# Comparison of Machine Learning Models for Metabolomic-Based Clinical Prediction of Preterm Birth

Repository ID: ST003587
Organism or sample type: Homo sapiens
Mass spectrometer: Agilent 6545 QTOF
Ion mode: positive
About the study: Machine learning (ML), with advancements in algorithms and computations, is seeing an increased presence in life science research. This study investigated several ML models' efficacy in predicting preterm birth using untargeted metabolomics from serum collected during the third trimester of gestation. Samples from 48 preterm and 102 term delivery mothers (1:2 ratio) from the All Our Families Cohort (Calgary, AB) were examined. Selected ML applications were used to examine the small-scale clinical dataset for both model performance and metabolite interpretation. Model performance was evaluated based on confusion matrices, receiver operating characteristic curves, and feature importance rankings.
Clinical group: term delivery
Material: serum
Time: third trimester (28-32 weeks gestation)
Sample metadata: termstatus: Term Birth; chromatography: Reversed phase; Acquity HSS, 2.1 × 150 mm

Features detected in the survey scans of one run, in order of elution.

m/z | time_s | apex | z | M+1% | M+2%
269.053 | 87 | 1.5e3 | - | - | -
112.990 | 87 | 1.0e3 | - | - | -
86.517 | 88 | 2.1e3 | - | - | -
88.932 | 88 | 8.7e2 | - | - | -
182.985 | 88 | 1.1e3 | - | - | -
117.054 | 89 | 1.3e3 | - | - | -
244.079 | 89 | 9.6e2 | - | - | -
172.059 | 89 | 1.8e3 | - | - | -
188.000 | 89 | 9.4e2 | - | - | -
224.127 | 89 | 9.3e2 | - | - | -
137.019 | 89 | 8.4e2 | - | - | -
163.016 | 89 | 6.5e2 | - | - | -
133.033 | 89 | 3.2e3 | - | - | -
219.017 | 90 | 7.3e2 | - | - | -
143.118 | 90 | 6.6e2 | - | - | -
162.997 | 91 | 9.5e2 | - | - | -
228.083 | 91 | 2.0e3 | - | - | -
249.027 | 91 | 1.2e3 | - | - | -
175.059 | 91 | 8.2e2 | - | - | -
176.030 | 92 | 1.1e3 | - | - | -
327.190 | 92 | 7.3e2 | - | - | -
215.088 | 93 | 3.1e3 | - | - | -
250.104 | 93 | 1.5e3 | - | - | -
282.190 | 93 | 9.3e2 | - | - | -
191.023 | 93 | 1.1e3 | - | - | -
291.069 | 93 | 2.9e3 | 1 | 14 | -
316.135 | 94 | 2.6e3 | - | - | -
365.140 | 94 | 1.0e3 | - | - | -
339.094 | 94 | 6.7e2 | - | - | -
176.066 | 94 | 3.7e3 | 1 | 9 | -
327.094 | 94 | 1.1e3 | - | - | -
366.142 | 94 | 6.9e2 | - | - | -
108.042 | 95 | 4.9e3 | - | - | -
243.083 | 95 | 4.0e3 | - | - | -
109.076 | 95 | 2.3e3 | - | - | -
154.084 | 95 | 1.9e3 | - | - | -
163.047 | 95 | 1.6e3 | - | - | -
262.096 | 95 | 9.3e2 | - | - | -
100.075 | 95 | 7.4e2 | - | - | -
128.070 | 95 | 4.1e3 | - | - | -
261.093 | 96 | 3.6e3 | - | - | -
242.099 | 96 | 5.9e2 | - | - | -
148.096 | 97 | 8.7e2 | - | - | -
102.127 | 97 | 2.5e3 | - | - | -
170.078 | 97 | 1.4e3 | - | - | -
232.129 | 97 | 1.8e3 | - | - | -
212.089 | 98 | 2.6e3 | - | - | -
260.112 | 98 | 1.5e3 | - | - | -
234.133 | 98 | 7.3e2 | - | - | -
182.079 | 98 | 1.7e3 | - | - | -
159.065 | 98 | 9.5e2 | - | - | -
258.094 | 98 | 6.3e2 | - | - | -
321.160 | 99 | 1.0e3 | - | - | -
167.079 | 99 | 1.3e3 | - | - | -
289.149 | 99 | 1.7e3 | 1 | 15 | -
124.075 | 100 | 7.9e2 | - | - | -
150.052 | 101 | 1.6e3 | - | - | -
241.067 | 101 | 1.6e3 | - | - | -
251.135 | 101 | 7.8e2 | - | - | -
183.062 | 101 | 7.0e2 | - | - | -
203.088 | 102 | 1.3e3 | - | - | -
187.057 | 103 | 4.3e3 | 1 | 11 | -
152.069 | 103 | 2.2e3 | - | - | -
225.122 | 103 | 8.9e2 | - | - | -
164.107 | 103 | 7.0e2 | - | - | -
98.025 | 103 | 8.0e2 | - | - | -
153.065 | 103 | 3.9e3 | - | - | -
245.099 | 103 | 1.8e3 | - | - | -
88.076 | 104 | 1.7e3 | - | - | -
204.123 | 104 | 1.1e3 | - | - | -
141.958 | 104 | 3.8e3 | - | - | -
185.078 | 104 | 2.1e3 | - | - | -
165.063 | 104 | 9.2e2 | - | - | -
217.063 | 105 | 7.1e2 | - | - | -
240.083 | 105 | 6.5e2 | - | - | -
175.059 | 106 | 4.1e3 | - | - | -
184.058 | 106 | 2.7e3 | - | - | -
323.064 | 106 | 9.5e2 | - | - | -
213.073 | 106 | 3.2e3 | 1 | 15 | -
162.036 | 106 | 2.0e3 | 2 | 16 | -
253.066 | 106 | 1.1e3 | - | - | -
238.104 | 106 | 6.4e2 | - | - | -
237.034 | 106 | 2.2e3 | - | - | -
166.047 | 107 | 6.1e2 | - | - | -
184.027 | 107 | 1.5e3 | - | - | -
107.541 | 107 | 7.8e2 | - | - | -
210.988 | 107 | 6.2e2 | - | - | -
277.094 | 107 | 5.9e2 | - | - | -
275.046 | 107 | 1.4e3 | - | - | -
56.964 | 107 | 8.4e2 | - | - | -
181.989 | 107 | 8.2e2 | - | - | -
269.029 | 108 | 1.9e3 | - | - | -
219.053 | 108 | 1.3e3 | - | - | -
190.045 | 108 | 1.3e3 | - | - | -
69.033 | 108 | 1.2e3 | - | - | -
97.991 | 108 | 1.2e3 | - | - | -
225.054 | 108 | 7.4e2 | - | - | -
154.047 | 108 | 4.4e3 | - | - | -
131.001 | 108 | 3.4e3 | - | - | -
133.051 | 108 | 2.5e3 | - | - | -
247.048 | 108 | 2.0e3 | - | - | -
166.017 | 108 | 1.7e3 | - | - | -
193.997 | 108 | 1.7e3 | - | - | -
395.058 | 108 | 1.4e3 | - | - | -
109.023 | 108 | 1.3e3 | - | - | -
293.053 | 108 | 1.2e3 | - | - | -
217.038 | 108 | 7.9e2 | - | - | -
281.053 | 108 | 7.6e2 | - | - | -
339.095 | 108 | 7.0e2 | - | - | -
113.963 | 108 | 3.6e3 | - | - | -
361.077 | 108 | 1.7e3 | - | - | -
227.052 | 108 | 1.5e3 | - | - | -
164.920 | 108 | 7.4e2 | - | - | -
69.515 | 108 | 7.2e2 | - | - | -
143.001 | 108 | 6.9e2 | - | - | -
115.075 | 109 | 7.6e2 | - | - | -
293.089 | 110 | 3.0e3 | - | - | -
216.123 | 110 | 1.4e3 | - | - | -
201.073 | 110 | 1.4e3 | - | - | -
299.107 | 110 | 9.7e2 | - | - | -
303.035 | 110 | 7.2e2 | - | - | -
89.059 | 111 | 8.2e2 | - | - | -
252.038 | 111 | 1.5e3 | - | - | -
168.123 | 111 | 1.3e3 | - | - | -
141.049 | 111 | 1.3e3 | - | - | -
170.071 | 112 | 6.6e2 | - | - | -
189.051 | 112 | 1.2e3 | - | - | -
103.086 | 112 | 8.7e2 | - | - | -
125.068 | 112 | 6.6e2 | - | - | -
297.090 | 113 | 8.9e2 | - | - | -
217.097 | 113 | 7.6e2 | - | - | -
143.067 | 114 | 3.4e3 | - | - | -
255.083 | 114 | 8.0e2 | - | - | -
157.047 | 115 | 3.6e3 | - | - | -
133.033 | 115 | 1.0e3 | - | - | -
107.523 | 115 | 6.5e2 | - | - | -
99.033 | 115 | 5.9e2 | - | - | -
137.998 | 115 | 1.3e3 | - | - | -
219.017 | 115 | 9.1e2 | - | - | -
275.109 | 115 | 2.0e3 | - | - | -
259.078 | 115 | 1.9e3 | - | - | -
284.111 | 115 | 7.3e2 | - | - | -
87.009 | 115 | 5.9e2 | - | - | -
176.127 | 116 | 1.9e3 | - | - | -
210.073 | 116 | 1.5e3 | - | - | -
293.146 | 116 | 1.5e3 | - | - | -
124.544 | 116 | 7.3e2 | - | - | -
223.105 | 117 | 2.9e3 | - | - | -
189.123 | 117 | 1.0e3 | - | - | -
202.107 | 117 | 8.1e2 | - | - | -
145.035 | 117 | 6.1e2 | - | - | -
100.075 | 117 | 2.3e3 | - | - | -
171.020 | 117 | 2.1e3 | - | - | -
78.520 | 117 | 6.0e2 | - | - | -
277.059 | 118 | 1.1e3 | - | - | -
90.091 | 119 | 1.9e3 | - | - | -
303.103 | 119 | 9.4e2 | - | - | -
139.033 | 119 | 3.3e3 | - | - | -
223.082 | 119 | 8.7e2 | - | - | -
231.083 | 119 | 4.3e3 | - | - | -
181.058 | 119 | 1.4e3 | - | - | -
166.040 | 119 | 1.1e3 | - | - | -
184.094 | 119 | 9.4e2 | - | - | -
359.067 | 119 | 8.7e2 | - | - | -
245.063 | 119 | 8.4e2 | - | - | -
93.010 | 119 | 8.0e2 | - | - | -
159.076 | 119 | 6.2e2 | - | - | -
113.523 | 120 | 2.2e3 | - | - | -
167.002 | 120 | 1.1e3 | - | - | -
225.073 | 120 | 7.1e2 | - | - | -
204.123 | 120 | 2.2e3 | - | - | -
154.047 | 120 | 2.2e3 | - | - | -
231.017 | 120 | 8.9e2 | - | - | -
440.173 | 121 | 6.3e2 | - | - | -
212.089 | 121 | 3.6e3 | 1 | 10 | -
190.143 | 121 | 1.0e3 | - | - | -
273.093 | 121 | 8.9e2 | - | - | -
232.118 | 121 | 6.5e2 | - | - | -
183.062 | 121 | 1.1e3 | - | - | -
182.078 | 121 | 8.5e2 | - | - | -
97.969 | 121 | 7.7e2 | - | - | -
234.133 | 122 | 2.2e3 | - | - | -
162.091 | 122 | 7.6e2 | - | - | -
249.096 | 122 | 6.8e2 | - | - | -
239.076 | 123 | 1.4e3 | - | - | -
228.573 | 123 | 9.0e2 | - | - | -
262.127 | 124 | 1.3e3 | - | - | -
83.085 | 125 | 1.1e3 | - | - | -
104.008 | 125 | 7.3e2 | - | - | -
88.076 | 125 | 8.2e2 | - | - | -
246.133 | 126 | 6.5e2 | - | - | -
89.507 | 127 | 4.4e3 | - | - | -
159.065 | 128 | 6.8e2 | - | - | -
122.096 | 129 | 7.7e2 | - | - | -
198.073 | 130 | 1.2e3 | - | - | -
187.094 | 130 | 8.7e2 | - | - | -
156.027 | 130 | 6.5e2 | - | - | -
305.120 | 130 | 6.2e2 | - | - | -
156.063 | 131 | 9.0e2 | - | - | -
168.063 | 131 | 4.2e3 | 1 | 8 | -
289.124 | 131 | 1.2e3 | - | - | -
191.078 | 131 | 8.0e2 | - | - | -
184.058 | 132 | 9.8e2 | - | - | -
101.059 | 132 | 1.6e3 | - | - | -
166.047 | 132 | 7.9e2 | - | - | -
227.052 | 133 | 2.7e3 | - | - | -
210.073 | 133 | 6.5e2 | - | - | -
248.112 | 133 | 1.5e3 | - | - | -
231.083 | 133 | 3.7e3 | - | - | -
98.518 | 133 | 2.4e3 | - | - | -
263.020 | 134 | 6.2e2 | - | - | -
196.027 | 134 | 6.0e2 | - | - | -
124.028 | 134 | 4.0e3 | - | - | -
299.047 | 134 | 1.7e3 | - | - | -
136.028 | 134 | 1.2e3 | - | - | -
277.065 | 135 | 1.7e3 | - | - | -
271.048 | 135 | 6.0e2 | - | - | -
99.044 | 135 | 3.8e3 | - | - | -
139.036 | 135 | 3.6e3 | 1 | 10 | -
247.048 | 135 | 2.9e3 | - | - | -
240.083 | 135 | 8.9e2 | - | - | -
212.000 | 135 | 8.6e2 | - | - | -
267.133 | 135 | 6.4e2 | - | - | -
113.059 | 136 | 6.3e2 | - | - | -
162.112 | 136 | 5.9e2 | - | - | -
204.123 | 137 | 9.7e2 | - | - | -
193.045 | 137 | 6.9e2 | - | - | -
90.008 | 138 | 6.2e2 | - | - | -
152.069 | 140 | 1.6e3 | - | - | -
143.067 | 140 | 3.8e3 | - | - | -
214.076 | 141 | 8.5e2 | - | - | -
247.128 | 141 | 6.6e2 | - | - | -
156.063 | 141 | 1.6e3 | - | - | -
228.969 | 141 | 6.9e2 | - | - | -
180.063 | 141 | 6.8e2 | - | - | -
88.075 | 141 | 6.1e2 | - | - | -
203.088 | 142 | 4.6e3 | 1 | 8 | -
155.068 | 142 | 7.8e2 | - | - | -
81.520 | 143 | 8.4e2 | - | - | -
149.020 | 143 | 1.3e3 | - | - | -
228.085 | 144 | 1.6e3 | - | - | -
127.039 | 144 | 6.4e2 | - | - | -
142.938 | 144 | 6.6e2 | - | - | -
242.099 | 145 | 8.9e2 | - | - | -
211.094 | 145 | 6.0e2 | - | - | -
61.007 | 145 | 8.5e2 | - | - | -
245.099 | 146 | 4.8e3 | - | - | -
111.091 | 146 | 2.4e3 | - | - | -
157.096 | 147 | 4.5e3 | 1 | 9 | -
169.066 | 148 | 7.1e2 | - | - | -
136.075 | 148 | 6.8e2 | - | - | -
195.082 | 148 | 2.0e3 | - | - | -
234.133 | 148 | 4.8e3 | 1 | 11 | -
209.092 | 148 | 2.2e3 | - | - | -
202.143 | 148 | 8.0e2 | - | - | -
163.034 | 149 | 2.0e3 | - | - | -
216.123 | 149 | 6.0e2 | - | - | -
187.094 | 150 | 3.5e3 | 1 | 10 | -
223.082 | 150 | 7.2e2 | - | - | -
275.109 | 150 | 2.2e3 | - | - | -
334.172 | 151 | 6.8e2 | - | - | -
215.052 | 151 | 2.0e3 | - | - | -
181.057 | 151 | 6.2e2 | - | - | -
226.104 | 152 | 6.4e2 | - | - | -
231.083 | 152 | 9.1e2 | - | - | -
172.096 | 153 | 1.4e3 | - | - | -
324.159 | 153 | 1.0e3 | - | - | -
210.049 | 153 | 2.4e3 | - | - | -
119.072 | 153 | 9.6e2 | - | - | -
77.038 | 153 | 2.7e3 | - | - | -
105.070 | 153 | 1.1e3 | - | - | -
250.038 | 153 | 9.3e2 | - | - | -
257.098 | 153 | 7.6e2 | - | - | -
93.070 | 154 | 1.7e3 | - | - | -
283.164 | 154 | 1.6e3 | - | - | -
102.046 | 154 | 1.4e3 | - | - | -
225.123 | 154 | 1.2e3 | - | - | -
118.065 | 154 | 9.0e2 | - | - | -
149.059 | 154 | 4.7e3 | 1 | 11 | -
91.054 | 154 | 3.5e3 | - | - | -
350.119 | 154 | 7.2e2 | - | - | -
244.086 | 154 | 6.2e2 | - | - | -
282.118 | 154 | 1.2e3 | - | - | -
471.229 | 154 | 8.4e2 | - | - | -
105.044 | 154 | 6.2e2 | - | - | -
167.067 | 155 | 1.6e3 | - | - | -
296.079 | 155 | 6.4e2 | - | - | -
211.057 | 155 | 1.3e3 | - | - | -
356.168 | 155 | 6.1e2 | - | - | -
187.057 | 155 | 1.2e3 | - | - | -
189.043 | 157 | 3.8e3 | 1 | 10 | -
92.535 | 157 | 1.8e3 | - | - | -
87.080 | 157 | 1.7e3 | - | - | -
265.153 | 157 | 8.7e2 | - | - | -
310.127 | 157 | 1.9e3 | - | - | -
175.107 | 157 | 7.5e2 | - | - | -
118.046 | 157 | 1.9e3 | - | - | -
185.078 | 158 | 4.3e3 | 1 | 9 | -
124.064 | 158 | 6.8e2 | - | - | -
184.027 | 159 | 6.8e2 | - | - | -
90.028 | 160 | 8.0e2 | - | - | -
203.052 | 160 | 2.8e3 | - | - | -
159.065 | 161 | 6.7e2 | - | - | -
173.080 | 162 | 2.7e3 | - | - | -
204.123 | 162 | 1.3e3 | - | - | -
90.091 | 162 | 2.5e3 | - | - | -
158.002 | 162 | 1.2e3 | - | - | -
114.091 | 162 | 1.6e3 | - | - | -
261.058 | 163 | 8.2e2 | - | - | -
285.177 | 163 | 1.7e3 | - | - | -
68.993 | 163 | 3.0e3 | - | - | -
199.076 | 164 | 6.1e2 | - | - | -
180.101 | 165 | 6.6e2 | - | - | -
274.127 | 166 | 1.8e3 | 1 | 14 | -
231.083 | 166 | 1.7e3 | - | - | -
186.074 | 166 | 8.6e2 | - | - | -
296.109 | 167 | 6.8e2 | - | - | -
215.088 | 167 | 2.6e3 | - | - | -
139.075 | 167 | 1.5e3 | - | - | -
120.531 | 167 | 9.7e2 | - | - | -
187.094 | 167 | 1.1e3 | - | - | -
146.041 | 167 | 8.1e2 | - | - | -
97.065 | 167 | 7.0e2 | - | - | -
132.003 | 168 | 3.6e3 | - | - | -
205.044 | 168 | 2.9e3 | - | - | -
319.099 | 168 | 1.3e3 | - | - | -
295.127 | 168 | 1.3e3 | - | - | -
125.059 | 168 | 1.2e3 | - | - | -
240.122 | 168 | 5.9e2 | - | - | -
261.120 | 169 | 1.6e3 | - | - | -
224.127 | 169 | 9.5e2 | - | - | -
164.068 | 169 | 1.1e3 | - | - | -
195.063 | 169 | 1.0e3 | - | - | -
169.083 | 169 | 8.5e2 | - | - | -
185.042 | 170 | 2.8e3 | - | - | -
181.094 | 170 | 1.1e3 | - | - | -
239.088 | 170 | 9.5e2 | - | - | -
123.091 | 170 | 8.8e2 | - | - | -
81.520 | 170 | 9.2e2 | - | - | -
246.144 | 170 | 9.0e2 | - | - | -
202.143 | 171 | 2.9e3 | - | - | -
334.172 | 171 | 1.6e3 | 1 | 18 | -
154.047 | 171 | 1.4e3 | - | - | -
299.159 | 171 | 9.1e2 | - | - | -
307.161 | 171 | 7.3e2 | - | - | -
125.986 | 171 | 3.8e3 | - | - | -
147.053 | 171 | 3.5e3 | - | - | -
216.123 | 171 | 2.1e3 | 1 | 16 | -
321.141 | 171 | 2.0e3 | 1 | 16 | -
320.157 | 172 | 2.0e3 | - | - | -
218.174 | 172 | 6.7e2 | - | - | -
224.090 | 173 | 8.2e2 | - | - | -
207.087 | 173 | 4.1e3 | - | - | -
245.099 | 173 | 3.4e3 | 1 | 11 | -
171.062 | 173 | 3.2e3 | - | - | -
182.078 | 173 | 1.1e3 | - | - | -
167.067 | 174 | 2.6e3 | - | - | -
197.078 | 174 | 2.1e3 | - | - | -
201.073 | 174 | 1.9e3 | - | - | -
84.960 | 174 | 1.8e3 | - | - | -
228.084 | 174 | 1.1e3 | - | - | -
170.079 | 174 | 9.8e2 | - | - | -
211.093 | 174 | 2.4e3 | - | - | -
152.107 | 174 | 6.5e2 | - | - | -
302.146 | 175 | 8.1e2 | - | - | -
130.065 | 175 | 7.9e2 | - | - | -
289.124 | 175 | 7.9e2 | - | - | -
206.102 | 175 | 6.8e2 | - | - | -
191.092 | 175 | 1.1e3 | - | - | -
212.128 | 175 | 1.1e3 | - | - | -
122.964 | 175 | 8.7e2 | - | - | -
319.138 | 175 | 5.9e2 | - | - | -
255.083 | 176 | 1.5e3 | - | - | -
259.075 | 176 | 8.7e2 | - | - | -
222.079 | 176 | 2.5e3 | - | - | -
186.956 | 177 | 6.6e2 | - | - | -
184.169 | 178 | 1.1e3 | - | - | -
107.541 | 178 | 6.2e2 | - | - | -
233.077 | 178 | 1.2e3 | - | - | -
212.148 | 178 | 8.5e2 | - | - | -
219.053 | 178 | 1.7e3 | - | - | -
203.138 | 178 | 9.0e2 | - | - | -
296.064 | 178 | 8.2e2 | - | - | -
117.540 | 179 | 6.9e2 | - | - | -
87.028 | 179 | 6.9e2 | - | - | -
138.053 | 179 | 1.8e3 | - | - | -
181.047 | 179 | 1.6e3 | - | - | -
116.070 | 179 | 1.2e3 | - | - | -
188.031 | 179 | 7.8e2 | - | - | -
220.116 | 180 | 1.4e3 | - | - | -
379.710 | 180 | 1.5e3 | 2 | 44 | -
273.093 | 180 | 1.1e3 | - | - | -
228.120 | 181 | 3.3e3 | 1 | 12 | -
242.099 | 181 | 1.8e3 | - | - | -
395.177 | 181 | 6.0e2 | - | - | -
231.083 | 181 | 2.2e3 | - | - | -
180.063 | 181 | 1.7e3 | - | - | -
101.007 | 182 | 9.2e2 | - | - | -
247.011 | 182 | 7.5e2 | - | - | -
245.099 | 182 | 3.5e3 | 1 | 10 | -
